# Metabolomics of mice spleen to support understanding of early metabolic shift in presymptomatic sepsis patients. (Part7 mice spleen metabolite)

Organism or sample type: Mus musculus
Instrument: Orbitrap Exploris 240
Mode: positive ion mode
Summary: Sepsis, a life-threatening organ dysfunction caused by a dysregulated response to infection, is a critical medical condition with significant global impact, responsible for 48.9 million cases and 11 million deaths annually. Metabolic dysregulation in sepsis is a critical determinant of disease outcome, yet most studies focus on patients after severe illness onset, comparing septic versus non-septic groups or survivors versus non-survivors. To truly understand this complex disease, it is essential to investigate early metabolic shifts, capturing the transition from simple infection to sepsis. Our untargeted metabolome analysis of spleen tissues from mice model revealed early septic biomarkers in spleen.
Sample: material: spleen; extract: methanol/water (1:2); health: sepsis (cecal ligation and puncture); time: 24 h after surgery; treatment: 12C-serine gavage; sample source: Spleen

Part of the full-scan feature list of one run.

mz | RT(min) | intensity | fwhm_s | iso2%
715.025 | 4.73 | 2.4e5 | 3 | -
784.738 | 4.73 | 2.3e5 | 3 | -
588.805 | 4.73 | 2.2e5 | 3 | -
726.599 | 4.73 | 2.2e5 | 3 | -
719.068 | 4.73 | 2.1e5 | 3 | -
719.374 | 4.73 | 2.0e5 | 3 | -
394.106 | 4.73 | 1.9e5 | 3 | -
804.525 | 4.73 | 1.8e5 | 2 | -
251.106 | 4.74 | 8.6e5 | 3 | -
645.643 | 4.74 | 8.4e5 | 3 | -
86.096 | 4.74 | 8.0e5 | 3 | -
726.222 | 4.74 | 6.3e5 | 3 | -
715.246 | 4.74 | 5.8e5 | 3 | -
726.097 | 4.74 | 5.8e5 | 3 | -
652.783 | 4.74 | 5.5e5 | 3 | -
726.348 | 4.74 | 5.4e5 | 3 | -
706.466 | 4.74 | 5.1e5 | 4 | -
642.060 | 4.74 | 4.8e5 | 3 | -
715.135 | 4.74 | 4.6e5 | 3 | -
645.532 | 4.74 | 4.4e5 | 4 | -
652.582 | 4.74 | 4.1e5 | 3 | -
311.623 | 4.74 | 4.0e5 | 3 | -
643.622 | 4.74 | 3.7e5 | 3 | -
654.066 | 4.74 | 3.7e5 | 3 | -
725.971 | 4.74 | 3.6e5 | 3 | -
645.421 | 4.74 | 3.6e5 | 3 | -
653.975 | 4.74 | 3.3e5 | 3 | -
653.884 | 4.74 | 3.3e5 | 3 | -
643.722 | 4.74 | 3.2e5 | 3 | -
642.333 | 4.74 | 3.1e5 | 5 | -
652.984 | 4.74 | 3.1e5 | 3 | -
588.722 | 4.74 | 3.0e5 | 3 | -
652.381 | 4.74 | 2.9e5 | 3 | -
581.079 | 4.74 | 2.7e5 | 3 | -
829.681 | 4.74 | 2.7e5 | 3 | -
815.475 | 4.74 | 2.6e5 | 3 | -
829.967 | 4.74 | 2.5e5 | 3 | -
580.980 | 4.74 | 2.3e5 | 2 | -
706.065 | 4.74 | 2.2e5 | 4 | -
643.522 | 4.74 | 2.1e5 | 4 | -
645.978 | 4.74 | 2.1e5 | 4 | -
581.180 | 4.74 | 2.0e5 | 3 | -
830.111 | 4.74 | 2.0e5 | 2 | -
656.629 | 4.74 | 1.9e5 | 2 | -
829.825 | 4.74 | 1.8e5 | 3 | -
811.525 | 4.74 | 1.7e5 | 3 | -
343.209 | 4.75 | 4.2e5 | 3 | -
643.923 | 4.75 | 2.4e5 | 4 | -
241.155 | 4.75 | 2.2e5 | 35 | -
676.607 | 4.75 | 2.0e5 | 3 | -
719.270 | 4.75 | 2.0e5 | 3 | -
303.145 | 4.76 | 8.2e5 | 3 | -
516.946 | 4.76 | 4.3e5 | 3 | -
424.217 | 4.76 | 4.0e5 | 2 | -
162.076 | 4.76 | 3.0e5 | 3 | -
487.250 | 4.77 | 2.6e5 | 3 | -
253.067 | 4.77 | 2.4e5 | 3 | -
208.653 | 4.77 | 1.7e5 | 3 | -
286.187 | 4.79 | 4.9e5 | 3 | -
398.203 | 4.80 | 8.9e5 | 3 | -
473.272 | 4.80 | 6.0e5 | 2 | -
238.124 | 4.80 | 5.5e5 | 3 | -
475.241 | 4.80 | 2.2e5 | 3 | -
544.315 | 4.81 | 1.6e6 | 3 | -
488.265 | 4.81 | 1.3e6 | 3 | -
288.203 | 4.81 | 8.2e5 | 3 | -
290.135 | 4.81 | 7.4e5 | 3 | -
363.212 | 4.81 | 4.9e5 | 3 | -
344.721 | 4.81 | 3.6e5 | 3 | -
319.866 | 4.81 | 2.8e5 | 3 | -
407.207 | 4.81 | 2.3e5 | 3 | -
339.059 | 4.81 | 2.3e5 | 2 | -
242.114 | 4.82 | 1.3e6 | 3 | -
384.188 | 4.82 | 7.2e5 | 4 | -
485.327 | 4.82 | 3.4e5 | 3 | -
414.906 | 4.82 | 3.2e5 | 2 | -
127.070 | 4.82 | 3.0e5 | 3 | -
236.128 | 4.82 | 2.6e5 | 12 | -
363.698 | 4.82 | 2.4e5 | 3 | -
229.155 | 4.82 | 2.2e5 | 3 | -
359.723 | 4.82 | 1.8e5 | 3 | -
417.222 | 4.83 | 1.3e6 | 3 | -
279.101 | 4.83 | 2.6e5 | 3 | -
258.145 | 4.83 | 2.5e5 | 3 | -
315.194 | 4.83 | 2.5e5 | 3 | -
662.912 | 4.83 | 2.5e5 | 3 | -
261.090 | 4.83 | 2.5e5 | 3 | -
662.662 | 4.83 | 2.1e5 | 3 | -
444.743 | 4.83 | 2.0e5 | 2 | -
655.586 | 4.83 | 2.0e5 | 3 | -
104.071 | 4.83 | 1.9e5 | 6 | -
281.640 | 4.83 | 1.8e5 | 3 | -
610.963 | 4.83 | 1.8e5 | 2 | -
276.169 | 4.84 | 1.9e5 | 2 | -
530.330 | 4.84 | 1.8e5 | 3 | -
205.118 | 4.85 | 1.2e6 | 4 | -
318.177 | 4.85 | 6.5e5 | 2 | -
301.205 | 4.85 | 5.8e5 | 2 | -
311.124 | 4.85 | 4.2e5 | 3 | -
416.262 | 4.85 | 3.0e5 | 3 | -
315.646 | 4.85 | 2.4e5 | 2 | -
237.163 | 4.85 | 2.0e5 | 4 | -
222.656 | 4.86 | 6.2e5 | 3 | -
445.733 | 4.88 | 1.1e6 | 3 | -
306.166 | 4.88 | 9.9e5 | 3 | -
252.159 | 4.88 | 8.2e5 | 7 | -
477.249 | 4.88 | 5.7e5 | 3 | -
345.213 | 4.88 | 2.8e5 | 3 | -
317.159 | 4.88 | 2.8e5 | 3 | -
517.160 | 4.88 | 2.5e5 | 3 | -
424.206 | 4.89 | 4.7e5 | 3 | -
172.133 | 4.89 | 4.0e5 | 3 | -
375.235 | 4.89 | 3.4e5 | 3 | -
403.599 | 4.89 | 2.7e5 | 3 | -
604.896 | 4.89 | 2.0e5 | 3 | -
603.262 | 4.90 | 4.8e5 | 3 | -
431.261 | 4.90 | 3.0e5 | 3 | -
331.198 | 4.90 | 2.2e5 | 3 | -
376.679 | 4.90 | 1.7e5 | 3 | -
359.240 | 4.91 | 7.4e5 | 3 | -
384.711 | 4.91 | 7.4e5 | 3 | -
349.185 | 4.91 | 6.1e5 | 3 | -
495.273 | 4.91 | 5.5e5 | 3 | -
244.129 | 4.91 | 4.1e5 | 5 | -
336.729 | 4.91 | 3.1e5 | 3 | -
401.731 | 4.92 | 1.1e6 | 3 | -
401.982 | 4.92 | 1.0e6 | 3 | -
415.197 | 4.92 | 1.0e6 | 3 | -
317.218 | 4.92 | 6.4e5 | 3 | -
802.454 | 4.92 | 5.4e5 | 3 | -
277.134 | 4.92 | 4.8e5 | 3 | -
404.175 | 4.92 | 2.8e5 | 3 | -
234.650 | 4.93 | 6.5e5 | 3 | -
113.035 | 4.93 | 5.0e5 | 3 | -
251.064 | 4.93 | 4.7e5 | 3 | -
468.293 | 4.93 | 3.8e5 | 3 | -
476.278 | 4.93 | 3.5e5 | 6 | -
614.172 | 4.93 | 2.5e5 | 4 | -
628.521 | 4.93 | 2.3e5 | 5 | -
614.371 | 4.93 | 1.7e5 | 4 | -
206.139 | 4.94 | 1.8e6 | 3 | -
197.626 | 4.94 | 1.4e6 | 3 | -
253.118 | 4.94 | 1.3e6 | 3 | -
153.066 | 4.94 | 9.3e5 | 3 | -
318.631 | 4.94 | 8.7e5 | 3 | -
359.265 | 4.94 | 8.3e5 | 3 | -
604.318 | 4.94 | 7.6e5 | 3 | -
283.158 | 4.94 | 6.8e5 | 3 | -
356.745 | 4.94 | 4.6e5 | 3 | -
318.127 | 4.94 | 4.4e5 | 3 | -
302.662 | 4.94 | 4.1e5 | 3 | -
545.297 | 4.94 | 3.8e5 | 3 | -
454.241 | 4.94 | 3.3e5 | 3 | -
406.698 | 4.94 | 3.1e5 | 3 | -
129.102 | 4.94 | 2.8e5 | 3 | -
613.971 | 4.94 | 2.8e5 | 3 | -
238.144 | 4.94 | 2.6e5 | 11 | -
154.050 | 4.94 | 2.6e5 | 3 | -
316.234 | 4.94 | 2.3e5 | 3 | -
84.081 | 4.94 | 1.7e5 | 4 | -
260.635 | 4.95 | 8.3e5 | 3 | -
432.220 | 4.95 | 5.1e5 | 3 | -
427.279 | 4.95 | 4.2e5 | 3 | -
640.414 | 4.95 | 3.7e5 | 3 | -
520.263 | 4.95 | 3.3e5 | 3 | -
518.282 | 4.95 | 2.4e5 | 3 | -
621.373 | 4.95 | 2.1e5 | 3 | -
776.465 | 4.95 | 1.7e5 | 3 | -
176.092 | 4.96 | 9.8e5 | 3 | -
422.240 | 4.96 | 6.1e5 | 3 | -
144.066 | 4.96 | 3.0e5 | 3 | -
274.140 | 4.96 | 2.8e5 | 4 | -
621.173 | 4.96 | 2.4e5 | 3 | -
384.704 | 4.98 | 1.5e6 | 3 | -
483.265 | 4.98 | 5.9e5 | 3 | -
482.236 | 4.98 | 4.6e5 | 3 | -
231.134 | 4.98 | 2.9e5 | 3 | -
74.060 | 4.98 | 2.8e5 | 50 | -
484.300 | 4.99 | 1.7e6 | 3 | -
480.293 | 4.99 | 1.6e6 | 3 | -
725.946 | 4.99 | 6.5e5 | 3 | -
232.137 | 4.99 | 6.1e5 | 3 | -
852.961 | 4.99 | 3.2e5 | 3 | -
427.234 | 4.99 | 2.6e5 | 3 | -
724.395 | 4.99 | 2.0e5 | 3 | -
86.096 | 5.00 | 1.5e6 | 3 | -
291.119 | 5.00 | 6.5e5 | 3 | -
397.220 | 5.00 | 5.3e5 | 2 | -
136.076 | 5.00 | 5.1e5 | 3 | -
273.108 | 5.00 | 4.4e5 | 3 | -
261.085 | 5.00 | 2.9e5 | 3 | -
315.166 | 5.00 | 2.3e5 | 4 | -
260.161 | 5.00 | 2.3e5 | 3 | -
225.121 | 5.00 | 1.9e5 | 3 | -
222.076 | 5.00 | 1.8e5 | 3 | -
263.124 | 5.01 | 1.3e6 | 3 | -
222.112 | 5.01 | 1.0e6 | 11 | -
635.380 | 5.01 | 6.6e5 | 3 | -
126.066 | 5.01 | 4.5e5 | 3 | -
320.182 | 5.01 | 3.8e5 | 3 | -
